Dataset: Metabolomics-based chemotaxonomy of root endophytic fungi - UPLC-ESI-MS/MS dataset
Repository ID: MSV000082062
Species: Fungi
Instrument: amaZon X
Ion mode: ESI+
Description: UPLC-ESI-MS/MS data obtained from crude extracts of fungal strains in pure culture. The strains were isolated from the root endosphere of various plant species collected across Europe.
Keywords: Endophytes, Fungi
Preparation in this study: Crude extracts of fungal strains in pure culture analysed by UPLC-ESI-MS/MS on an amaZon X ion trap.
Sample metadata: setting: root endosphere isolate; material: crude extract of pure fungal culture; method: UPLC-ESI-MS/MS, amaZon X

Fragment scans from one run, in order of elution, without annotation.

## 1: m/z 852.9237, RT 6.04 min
# peak_mz	Abund
380.317	2.92
398.355	22.79
399.303	6.16
560.298	2.55
706.418	100.00
707.393	46.78
708.484	7.35
850.433	2.20

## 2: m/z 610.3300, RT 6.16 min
# peak_mz	Abund
315.974	2.21
488.089	4.93
489.046	4.62
490.088	3.31
507.106	2.30
532.063	100.00
533.023	29.17
550.076	10.11
574.033	36.69
575.044	19.60
576.000	2.70
592.005	29.10
592.997	11.98

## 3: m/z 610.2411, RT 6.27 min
# peak_mz	Abund
488.120	6.30
489.064	2.60
490.153	3.53
507.000	3.27
532.040	100.00
533.049	31.93
533.886	2.12
550.026	10.29
574.029	42.99
575.009	22.40
576.028	3.94
591.975	22.33
592.624	2.12
593.016	7.18

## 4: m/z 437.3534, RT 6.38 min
# peak_mz	Abund
280.028	30.22
289.041	84.67
290.036	10.44
298.048	100.00
299.080	6.96
305.960	4.52
313.037	3.87
314.212	4.71
318.074	2.95
344.030	2.91
344.422	3.31
406.038	3.33
419.016	3.10
428.067	17.08

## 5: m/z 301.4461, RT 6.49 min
# peak_mz	Abund
155.035	2.16
164.969	2.27
171.136	4.87
195.985	2.11
199.066	6.36
239.046	12.40
240.156	4.38
283.044	100.00
284.055	11.19

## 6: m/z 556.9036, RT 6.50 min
# peak_mz	Abund
497.039	5.12
497.988	4.27
525.041	98.93
526.003	77.64
527.006	29.81
527.956	3.10
529.001	11.58
530.036	3.21
539.022	40.01
539.994	10.87
541.964	100.00
542.968	29.52
543.997	9.17
555.284	3.13

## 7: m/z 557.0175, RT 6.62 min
# peak_mz	Abund
496.999	5.18
513.033	5.46
524.958	79.74
525.975	79.00
526.978	25.46
527.983	9.42
528.944	11.29
539.020	35.67
540.001	16.10
540.958	4.53
541.972	100.00
542.946	23.39
543.955	6.20
555.197	23.75

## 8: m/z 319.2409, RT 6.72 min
# peak_mz	Abund
286.966	100.00
287.965	10.21
304.982	14.34
306.000	2.63

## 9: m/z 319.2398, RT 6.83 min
# peak_mz	Abund
286.968	100.00
287.955	15.76
304.984	13.27
305.948	2.06

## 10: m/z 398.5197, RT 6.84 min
# peak_mz	Abund
141.015	27.93
142.029	31.74
147.062	28.64
157.113	91.60
159.056	31.59
173.106	28.52
211.118	24.85
253.125	74.61
327.257	100.00
328.317	55.42
380.280	37.01
382.249	67.09
383.314	62.30
396.291	44.04

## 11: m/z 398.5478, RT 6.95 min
# peak_mz	Abund
157.081	49.10
226.144	81.15
253.112	94.87
327.306	87.45
338.118	90.77
339.074	100.00
349.037	73.34
350.032	51.22
366.964	59.57
380.263	75.24
381.048	48.88
382.199	77.25
383.315	97.41
396.275	64.84

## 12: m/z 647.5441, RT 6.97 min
# peak_mz	Abund
500.347	9.04
557.296	23.93
558.338	9.27
575.382	9.20
585.266	19.81
601.337	13.22
603.294	100.00
604.254	31.32
605.261	8.13
611.294	8.04
619.313	12.38
628.193	7.40
629.293	79.83
630.272	28.08
